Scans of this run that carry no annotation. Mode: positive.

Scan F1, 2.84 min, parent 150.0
  74.4 | 33
  104.4 | 5
  115.7 | 25
  120.4 | 13
  120.9 | 65
  122.9 | 30
  128.0 | 9
  134.9 | 100
  137.0 | 29

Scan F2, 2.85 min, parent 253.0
  55.9 | 10
  176.9 | 9
  177.9 | 13
  180.9 | 11
  180.9 | 11
  182.9 | 10
  185.9 | 11
  194.9 | 10
  198.9 | 55
  200.4 | 10
  200.9 | 12
  208.5 | 9
  208.9 | 13
  216.9 | 42
  217.9 | 16
  234.9 | 100
  235.9 | 12
  252.9 | 10

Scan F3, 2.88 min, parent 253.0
  53.0 | 20
  96.9 | 23
  98.2 | 20
  133.7 | 21
  167.9 | 19
  171.2 | 20
  180.9 | 29
  181.8 | 27
  183.7 | 28
  183.9 | 22
  198.9 | 81
  199.0 | 20
  216.9 | 54
  217.9 | 21
  221.9 | 22
  234.9 | 100
  248.9 | 30
  253.0 | 32

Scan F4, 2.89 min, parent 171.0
  51.8 | 37
  107.6 | 33
  115.0 | 34
  115.1 | 31
  115.5 | 38
  116.7 | 43
  116.9 | 100
  117.0 | 24
  117.9 | 28
  124.9 | 28
  128.0 | 18
  134.5 | 31
  134.9 | 98
  135.9 | 38
  143.0 | 34
  151.9 | 27
  152.9 | 59
  171.0 | 33

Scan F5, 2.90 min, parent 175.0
  55.8 | 16
  90.0 | 16
  91.4 | 17
  99.0 | 20
  116.9 | 34
  120.0 | 20
  123.0 | 16
  125.0 | 38
  132.0 | 23
  134.0 | 18
  134.5 | 18
  134.9 | 25
  139.0 | 80
  139.0 | 20
  139.9 | 16
  141.0 | 31
  157.0 | 58
  175.0 | 100

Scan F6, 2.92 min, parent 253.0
  60.6 | 15
  65.0 | 18
  97.9 | 16
  116.2 | 13
  156.0 | 14
  175.0 | 14
  176.5 | 13
  178.2 | 13
  180.9 | 14
  180.9 | 14
  184.9 | 13
  198.9 | 65
  200.9 | 15
  212.9 | 33
  216.4 | 17
  216.9 | 40
  217.9 | 22
  235.0 | 100

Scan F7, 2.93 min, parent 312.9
  101.0 | 38
  195.8 | 37
  224.9 | 31
  225.9 | 39
  230.9 | 39
  232.9 | 49
  244.9 | 34
  245.9 | 31
  249.9 | 34
  258.9 | 76
  276.9 | 100
  277.9 | 32
  277.9 | 41
  278.9 | 32
  279.9 | 36
  294.9 | 54
  309.9 | 32
  312.9 | 50

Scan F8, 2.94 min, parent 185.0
  89.0 | 26
  90.9 | 23
  98.0 | 46
  107.0 | 25
  116.0 | 23
  116.9 | 42
  125.0 | 30
  125.5 | 25
  134.0 | 100
  139.0 | 36
  143.0 | 68
  143.5 | 24
  155.7 | 22
  164.0 | 21
  168.9 | 21
  173.0 | 45
  173.5 | 22
  175.0 | 22

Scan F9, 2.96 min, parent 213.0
  70.8 | 30
  89.0 | 23
  98.0 | 22
  104.8 | 21
  107.0 | 31
  116.0 | 22
  123.0 | 25
  125.0 | 34
  125.5 | 30
  134.0 | 100
  134.5 | 32
  134.9 | 27
  136.9 | 30
  139.0 | 27
  143.0 | 50
  149.9 | 26
  155.1 | 22
  175.0 | 24

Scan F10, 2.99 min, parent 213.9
  49.5 | 44
  89.5 | 60
  94.0 | 52
  98.0 | 90
  101.9 | 45
  107.0 | 57
  121.0 | 42
  134.0 | 43
  135.0 | 100
  135.5 | 46
  139.0 | 68
  143.0 | 86
  156.0 | 46
  164.0 | 43
  168.9 | 43
  175.0 | 63
  175.0 | 49
  182.9 | 51

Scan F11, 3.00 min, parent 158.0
  89.0 | 60
  98.0 | 61
  100.0 | 68
  104.8 | 45
  107.0 | 53
  107.5 | 100
  116.0 | 72
  117.0 | 60
  123.3 | 52
  125.0 | 64
  129.5 | 55
  130.1 | 50
  134.0 | 72
  134.5 | 67
  135.0 | 81
  143.0 | 50
  147.0 | 42
  153.0 | 44

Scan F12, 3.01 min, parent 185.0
  89.0 | 23
  91.6 | 19
  98.0 | 24
  107.0 | 28
  116.0 | 61
  117.0 | 19
  122.0 | 21
  125.0 | 21
  125.1 | 21
  134.0 | 100
  134.5 | 20
  136.5 | 20
  139.0 | 34
  143.0 | 45
  144.0 | 25
  163.9 | 20
  173.0 | 22
  175.0 | 19

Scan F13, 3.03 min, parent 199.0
  50.8 | 28
  70.1 | 30
  74.4 | 34
  101.7 | 27
  102.6 | 25
  116.9 | 26
  121.0 | 30
  134.1 | 26
  134.9 | 27
  139.0 | 63
  141.0 | 28
  143.0 | 30
  153.0 | 26
  157.0 | 100
  177.0 | 86
  178.0 | 27
  193.0 | 32
  195.0 | 26

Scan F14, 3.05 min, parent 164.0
  89.1 | 18
  107.0 | 61
  110.1 | 36
  113.0 | 29
  116.0 | 32
  116.9 | 60
  117.0 | 35
  120.1 | 24
  120.9 | 29
  125.0 | 36
  126.0 | 32
  133.9 | 10
  134.0 | 100
  134.9 | 24
  135.0 | 13
  140.0 | 31
  143.0 | 31
  146.0 | 10

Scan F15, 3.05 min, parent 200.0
  89.9 | 31
  104.1 | 27
  106.9 | 29
  121.0 | 27
  122.9 | 29
  136.0 | 27
  139.0 | 44
  139.0 | 74
  145.5 | 27
  154.9 | 30
  157.0 | 100
  158.0 | 50
  159.0 | 31
  160.9 | 27
  175.0 | 70
  175.5 | 31
  177.0 | 65
  194.9 | 28

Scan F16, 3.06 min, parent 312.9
  133.8 | 53
  156.9 | 31
  178.9 | 29
  236.8 | 32
  242.9 | 47
  246.9 | 29
  254.5 | 39
  258.9 | 32
  260.9 | 45
  273.9 | 33
  276.9 | 100
  286.9 | 54
  292.9 | 29
  294.9 | 78
  295.9 | 53
  296.9 | 34
  299.9 | 40
  304.9 | 29

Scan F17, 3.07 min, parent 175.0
  93.7 | 25
  93.8 | 20
  107.0 | 40
  116.0 | 21
  116.9 | 31
  119.0 | 24
  120.9 | 38
  126.8 | 21
  134.5 | 20
  138.0 | 27
  139.0 | 51
  140.0 | 20
  141.0 | 32
  143.0 | 23
  153.0 | 30
  154.0 | 25
  157.0 | 81
  175.0 | 100

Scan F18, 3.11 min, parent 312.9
  102.8 | 48
  166.9 | 32
  203.9 | 37
  217.2 | 36
  231.6 | 45
  236.4 | 36
  245.9 | 35
  246.9 | 33
  258.9 | 53
  263.9 | 71
  268.9 | 32
  276.9 | 100
  283.7 | 36
  284.1 | 38
  292.9 | 32
  294.9 | 66
  296.9 | 59
  311.0 | 36

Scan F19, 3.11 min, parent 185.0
  48.2 | 24
  89.0 | 26
  93.3 | 25
  98.0 | 27
  107.0 | 25
  112.0 | 49
  118.0 | 28
  125.0 | 28
  134.0 | 100
  135.0 | 26
  136.0 | 30
  139.0 | 25
  141.0 | 26
  143.0 | 53
  144.0 | 26
  145.0 | 29
  157.0 | 25
  175.0 | 25

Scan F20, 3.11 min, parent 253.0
  45.6 | 24
  54.9 | 30
  103.0 | 25
  132.9 | 23
  142.0 | 33
  149.0 | 22
  180.9 | 22
  183.9 | 26
  198.9 | 100
  199.0 | 22
  199.9 | 22
  200.9 | 22
  208.9 | 23
  216.9 | 36
  230.7 | 22
  235.0 | 60
  236.0 | 24
  253.0 | 37

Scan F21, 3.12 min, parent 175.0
  45.2 | 43
  47.4 | 32
  107.1 | 36
  114.4 | 43
  116.9 | 61
  118.0 | 34
  120.9 | 39
  121.0 | 41
  127.0 | 37
  134.9 | 41
  136.9 | 34
  139.0 | 74
  140.0 | 49
  157.0 | 100
  159.1 | 34
  164.1 | 36
  171.0 | 33
  175.0 | 82

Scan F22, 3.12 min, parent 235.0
  93.2 | 30
  98.0 | 25
  107.0 | 30
  121.0 | 47
  157.9 | 26
  161.9 | 35
  162.9 | 25
  168.9 | 34
  171.9 | 24
  180.9 | 43
  182.9 | 29
  183.4 | 28
  186.9 | 25
  200.9 | 44
  210.9 | 28
  217.9 | 27
  222.9 | 25
  234.9 | 100

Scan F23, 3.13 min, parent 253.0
  46.4 | 23
  51.9 | 26
  114.1 | 23
  121.1 | 20
  137.2 | 28
  144.5 | 22
  160.9 | 36
  165.9 | 26
  168.9 | 33
  180.9 | 31
  190.9 | 21
  198.9 | 25
  208.9 | 21
  216.9 | 83
  230.9 | 19
  235.0 | 100
  235.9 | 19
  253.0 | 22

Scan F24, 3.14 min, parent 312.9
  113.3 | 30
  156.2 | 32
  183.0 | 29
  192.9 | 31
  216.9 | 36
  221.7 | 43
  224.9 | 36
  252.9 | 30
  269.9 | 38
  270.9 | 29
  276.9 | 63
  286.9 | 28
  290.9 | 66
  294.9 | 62
  295.9 | 31
  296.9 | 69
  312.9 | 100
  313.2 | 33

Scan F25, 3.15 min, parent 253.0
  119.4 | 23
  160.9 | 24
  165.0 | 24
  167.9 | 23
  180.9 | 32
  183.9 | 18
  192.0 | 20
  198.9 | 30
  199.4 | 20
  201.9 | 19
  203.9 | 24
  209.1 | 21
  216.9 | 100
  221.9 | 23
  234.9 | 84
  236.0 | 49
  236.9 | 21
  253.0 | 26

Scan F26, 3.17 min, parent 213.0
  52.7 | 19
  78.5 | 19
  89.0 | 20
  98.0 | 58
  107.0 | 22
  107.8 | 19
  116.0 | 39
  116.9 | 28
  125.0 | 36
  125.5 | 19
  134.0 | 100
  134.9 | 25
  138.7 | 19
  143.0 | 46
  146.0 | 19
  157.0 | 19
  164.0 | 33
  173.0 | 19

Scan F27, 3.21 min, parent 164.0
  89.0 | 49
  98.0 | 28
  101.7 | 37
  107.0 | 46
  108.0 | 57
  108.2 | 38
  116.0 | 96
  116.9 | 31
  122.9 | 47
  125.0 | 51
  125.0 | 51
  132.1 | 66
  134.0 | 100
  134.9 | 47
  136.9 | 53
  143.5 | 49
  145.9 | 52
  156.0 | 42

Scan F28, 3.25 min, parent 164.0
  49.1 | 34
  49.3 | 36
  89.0 | 100
  91.4 | 19
  91.8 | 21
  99.0 | 53
  107.0 | 42
  116.9 | 41
  125.0 | 68
  126.7 | 17
  129.0 | 58
  134.0 | 54
  135.0 | 52
  138.0 | 50
  139.0 | 43
  143.0 | 63
  151.1 | 38
  152.0 | 97

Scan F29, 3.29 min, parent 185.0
  71.0 | 63
  98.0 | 62
  98.5 | 63
  105.0 | 52
  107.0 | 65
  109.0 | 52
  115.0 | 53
  116.0 | 71
  120.9 | 57
  125.0 | 100
  126.0 | 54
  134.0 | 56
  134.5 | 71
  134.9 | 93
  139.0 | 55
  140.0 | 58
  143.0 | 65
  157.0 | 51

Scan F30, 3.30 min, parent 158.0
  48.9 | 28
  56.7 | 37
  83.1 | 37
  89.0 | 38
  98.0 | 43
  107.0 | 50
  107.5 | 43
  120.9 | 24
  125.0 | 100
  125.1 | 13
  125.2 | 12
  125.6 | 11
  134.0 | 83
  134.9 | 29
  135.1 | 15
  138.9 | 29
  143.0 | 45
  153.0 | 46

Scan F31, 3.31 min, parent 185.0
  62.8 | 29
  98.0 | 31
  99.0 | 27
  107.0 | 31
  107.0 | 28
  116.0 | 41
  117.0 | 29
  125.0 | 72
  128.9 | 31
  134.0 | 100
  134.5 | 60
  134.9 | 46
  136.0 | 27
  136.9 | 27
  143.0 | 52
  145.0 | 29
  152.9 | 28
  177.0 | 28

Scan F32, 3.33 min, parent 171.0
  68.0 | 52
  89.0 | 64
  95.7 | 38
  116.9 | 47
  125.0 | 100
  126.2 | 61
  134.0 | 68
  134.9 | 44
  135.0 | 45
  143.0 | 32
  157.0 | 50

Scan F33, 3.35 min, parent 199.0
  79.9 | 21
  87.2 | 28
  102.2 | 20
  121.0 | 68
  122.9 | 33
  139.0 | 57
  140.0 | 22
  145.0 | 26
  152.2 | 22
  153.8 | 25
  157.0 | 63
  158.0 | 41
  159.0 | 36
  162.0 | 25
  170.2 | 30
  175.0 | 100
  176.0 | 29
  177.0 | 27

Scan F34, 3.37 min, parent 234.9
  62.1 | 48
  90.4 | 39
  95.2 | 38
  121.0 | 41
  133.9 | 43
  172.9 | 41
  180.9 | 38
  181.0 | 48
  182.9 | 48
  198.7 | 42
  198.9 | 56
  199.9 | 40
  204.0 | 46
  208.9 | 65
  214.9 | 38
  215.0 | 41
  216.9 | 39
  235.0 | 100

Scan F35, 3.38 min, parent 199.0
  52.0 | 25
  63.4 | 24
  79.8 | 24
  118.9 | 31
  121.0 | 40
  122.9 | 49
  124.0 | 22
  134.9 | 25
  139.0 | 89
  141.0 | 45
  157.0 | 42
  159.0 | 26
  162.0 | 22
  175.0 | 100
  176.0 | 57
  177.0 | 41
  189.9 | 22
  193.0 | 23

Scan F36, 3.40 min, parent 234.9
  121.0 | 29
  158.7 | 24
  160.9 | 33
  168.9 | 26
  175.0 | 21
  180.9 | 38
  181.0 | 21
  182.9 | 26
  188.9 | 23
  194.0 | 22
  198.9 | 49
  199.9 | 20
  208.9 | 22
  210.9 | 20
  216.9 | 39
  216.9 | 29
  217.0 | 21
  234.9 | 100

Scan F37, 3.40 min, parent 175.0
  46.6 | 24
  86.8 | 28
  88.9 | 24
  116.9 | 30
  121.0 | 29
  123.0 | 34
  134.0 | 37
  134.9 | 29
  138.9 | 84
  141.0 | 29
  146.0 | 37
  155.8 | 45
  157.0 | 100
  157.0 | 28
  158.0 | 31
  159.0 | 33
  175.0 | 30
  175.0 | 32

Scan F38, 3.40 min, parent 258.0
  123.8 | 49
  125.0 | 59
  125.0 | 51
  134.9 | 52
  160.9 | 49
  161.3 | 54
  166.7 | 54
  180.9 | 52
  193.9 | 58
  194.9 | 53
  199.9 | 96
  200.9 | 95
  208.4 | 59
  219.9 | 56
  219.9 | 53
  234.9 | 48
  237.9 | 100
  253.0 | 49

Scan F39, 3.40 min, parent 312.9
  88.2 | 41
  182.9 | 40
  209.0 | 42
  211.2 | 43
  223.2 | 44
  223.9 | 43
  225.9 | 49
  245.9 | 46
  254.9 | 41
  258.9 | 46
  271.9 | 42
  276.9 | 100
  280.8 | 48
  286.9 | 74
  291.9 | 50
  294.9 | 69
  295.0 | 53
  295.9 | 72

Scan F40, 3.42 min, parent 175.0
  46.9 | 26
  89.0 | 19
  89.9 | 30
  105.1 | 18
  116.0 | 22
  116.9 | 19
  119.8 | 17
  121.0 | 32
  122.9 | 18
  125.0 | 21
  134.9 | 42
  139.0 | 24
  139.5 | 23
  143.0 | 20
  157.0 | 30
  158.0 | 22
  159.0 | 19
  175.0 | 100

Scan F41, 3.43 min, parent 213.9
  107.0 | 43
  116.0 | 100
  121.0 | 67
  125.0 | 91
  125.5 | 42
  132.9 | 41
  134.0 | 43
  134.5 | 43
  135.5 | 41
  136.9 | 43
  141.0 | 35
  143.0 | 43
  160.9 | 39
  162.0 | 37
  165.1 | 37
  175.0 | 35
  194.0 | 43
  200.9 | 35

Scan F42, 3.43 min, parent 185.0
  63.9 | 38
  89.0 | 58
  97.0 | 32
  98.5 | 36
  116.0 | 39
  118.9 | 46
  123.0 | 31
  125.0 | 59
  127.0 | 36
  127.9 | 43
  134.0 | 100
  134.5 | 35
  134.9 | 59
  135.0 | 40
  143.0 | 35
  143.5 | 36
  164.5 | 36
  175.0 | 34

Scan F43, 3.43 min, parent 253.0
  46.4 | 18
  84.5 | 22
  108.6 | 24
  150.9 | 18
  158.0 | 20
  160.9 | 19
  166.9 | 19
  175.0 | 18
  180.9 | 37
  198.9 | 78
  216.9 | 55
  230.9 | 20
  234.9 | 100
  236.9 | 33
  238.9 | 19
  239.9 | 19
  253.0 | 33
  253.0 | 32

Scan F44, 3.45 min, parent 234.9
  71.7 | 29
  116.9 | 30
  121.0 | 40
  134.9 | 34
  157.0 | 37
  180.9 | 29
  182.9 | 52
  191.9 | 33
  197.0 | 28
  198.9 | 69
  200.9 | 30
  203.0 | 28
  203.9 | 28
  208.9 | 45
  212.9 | 41
  216.9 | 70
  222.9 | 28
  234.9 | 100

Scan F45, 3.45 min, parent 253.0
  46.6 | 20
  99.0 | 23
  112.6 | 22
  117.9 | 22
  135.0 | 24
  135.9 | 27
  172.0 | 21
  176.9 | 25
  180.9 | 21
  183.9 | 24
  198.9 | 100
  216.6 | 21
  216.9 | 58
  234.9 | 79
  235.0 | 25
  235.9 | 28
  237.0 | 38
  253.0 | 26

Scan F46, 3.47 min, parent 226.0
  73.1 | 29
  105.0 | 25
  114.0 | 25
  118.9 | 29
  120.9 | 25
  121.0 | 59
  139.0 | 49
  140.6 | 34
  144.9 | 29
  147.5 | 26
  157.0 | 100
  164.9 | 29
  166.5 | 35
  166.9 | 27
  173.0 | 29
  175.0 | 28
  177.0 | 25
  178.4 | 25

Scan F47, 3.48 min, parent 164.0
  89.0 | 65
  89.5 | 52
  98.0 | 47
  105.0 | 44
  116.0 | 39
  116.9 | 32
  125.0 | 35
  126.0 | 46
  134.0 | 100
  135.0 | 44
  137.4 | 37
  140.0 | 31
  142.3 | 27
  143.0 | 41
  143.5 | 58
  153.0 | 39
  153.0 | 36
  154.5 | 39

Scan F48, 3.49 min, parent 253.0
  53.8 | 13
  130.9 | 16
  164.0 | 18
  170.9 | 13
  186.9 | 14
  194.9 | 16
  198.9 | 38
  200.9 | 24
  208.9 | 41
  213.9 | 17
  216.9 | 51
  217.9 | 15
  218.9 | 15
  230.9 | 14
  235.0 | 100
  236.9 | 16
  239.0 | 15
  253.0 | 23

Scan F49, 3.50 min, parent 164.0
  49.9 | 40
  89.0 | 26
  98.0 | 63
  107.0 | 100
  117.9 | 43
  120.9 | 37
  125.0 | 42
  125.5 | 50
  125.8 | 17
  126.0 | 48
  127.0 | 13
  127.5 | 22
  134.0 | 43
  134.0 | 40
  134.9 | 36
  136.9 | 47
  164.0 | 90

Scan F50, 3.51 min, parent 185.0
  72.0 | 29
  88.9 | 31
  98.0 | 68
  107.0 | 31
  114.0 | 30
  116.0 | 100
  116.9 | 51
  125.0 | 65
  125.6 | 36
  134.0 | 60
  134.0 | 35
  134.5 | 34
  135.0 | 30
  136.0 | 30
  139.0 | 32
  160.9 | 30
  164.0 | 33
  166.9 | 35

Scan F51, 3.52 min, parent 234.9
  68.0 | 34
  112.9 | 27
  116.9 | 33
  121.0 | 52
  142.0 | 27
  165.9 | 27
  166.9 | 27
  168.9 | 28
  169.0 | 41
  175.9 | 29
  178.9 | 41
  182.9 | 35
  198.9 | 57
  202.2 | 26
  210.9 | 28
  216.9 | 63
  230.9 | 29
  235.0 | 100

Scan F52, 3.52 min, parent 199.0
  47.7 | 26
  48.1 | 24
  53.7 | 30
  116.9 | 26
  130.6 | 27
  139.0 | 41
  139.9 | 25
  141.0 | 63
  151.0 | 30
  153.0 | 25
  157.0 | 87
  158.0 | 43
  159.0 | 28
  172.6 | 24
  175.0 | 100
  175.0 | 53
  177.0 | 32
  193.0 | 26

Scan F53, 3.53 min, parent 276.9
  103.0 | 32
  134.9 | 58
  168.9 | 32
  180.9 | 39
  180.9 | 30
  191.1 | 40
  198.9 | 56
  208.4 | 31
  208.9 | 29
  211.9 | 34
  216.9 | 35
  216.9 | 100
  219.4 | 35
  233.5 | 36
  235.0 | 52
  236.9 | 30
  240.4 | 32
  248.9 | 40

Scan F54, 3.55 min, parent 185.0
  98.0 | 26
  101.9 | 28
  107.0 | 63
  107.5 | 33
  108.0 | 33
  117.5 | 33
  120.9 | 32
  125.0 | 70
  125.0 | 35
  125.5 | 33
  127.0 | 57
  134.0 | 57
  139.0 | 30
  139.2 | 35
  143.0 | 100
  143.6 | 29
  153.0 | 28
  164.0 | 30

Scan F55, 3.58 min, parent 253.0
  94.5 | 19
  137.6 | 20
  158.9 | 22
  167.9 | 38
  186.9 | 18
  191.0 | 25
  198.9 | 40
  202.6 | 18
  203.9 | 19
  208.9 | 19
  210.9 | 23
  216.9 | 39
  230.9 | 21
  231.1 | 21
  234.9 | 100
  237.0 | 22
  237.0 | 19
  253.0 | 52

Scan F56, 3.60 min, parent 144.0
  98.0 | 83
  116.0 | 98
  126.0 | 100
  133.1 | 90
  134.0 | 85

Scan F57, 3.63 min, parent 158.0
  89.0 | 49
  98.0 | 92
  103.4 | 58
  107.0 | 100
  116.0 | 34
  116.9 | 40
  117.0 | 8
  120.9 | 49
  125.0 | 46
  126.0 | 51
  134.0 | 72
  134.1 | 5
  134.9 | 39
  135.0 | 19
  135.1 | 12
  143.0 | 48
  153.0 | 44

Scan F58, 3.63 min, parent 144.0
  89.0 | 33
  98.5 | 64
  107.0 | 46
  116.9 | 53
  119.0 | 26
  119.3 | 18
  120.9 | 57
  130.1 | 59
  134.0 | 80
  134.9 | 100

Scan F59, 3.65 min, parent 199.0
  83.0 | 31
  116.9 | 28
  119.3 | 24
  121.0 | 39
  122.9 | 27
  123.0 | 27
  134.9 | 24
  139.0 | 63
  141.0 | 44
  157.0 | 100
  158.0 | 27
  175.0 | 45
  176.0 | 23
  177.0 | 36
  178.0 | 26
  178.9 | 24
  179.0 | 23
  181.9 | 24

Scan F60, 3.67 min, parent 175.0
  80.5 | 25
  89.5 | 26
  107.0 | 33
  108.0 | 26
  108.9 | 29
  116.9 | 27
  117.5 | 26
  120.0 | 29
  121.0 | 31
  122.9 | 68
  125.0 | 27
  134.0 | 33
  139.0 | 55
  143.5 | 28
  156.4 | 29
  157.0 | 89
  159.0 | 28
  175.0 | 100

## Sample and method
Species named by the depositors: Actinomyces
Acquired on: maXis
Data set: ICBG Stuffs Upload
Keywords: proteomics
MassIVE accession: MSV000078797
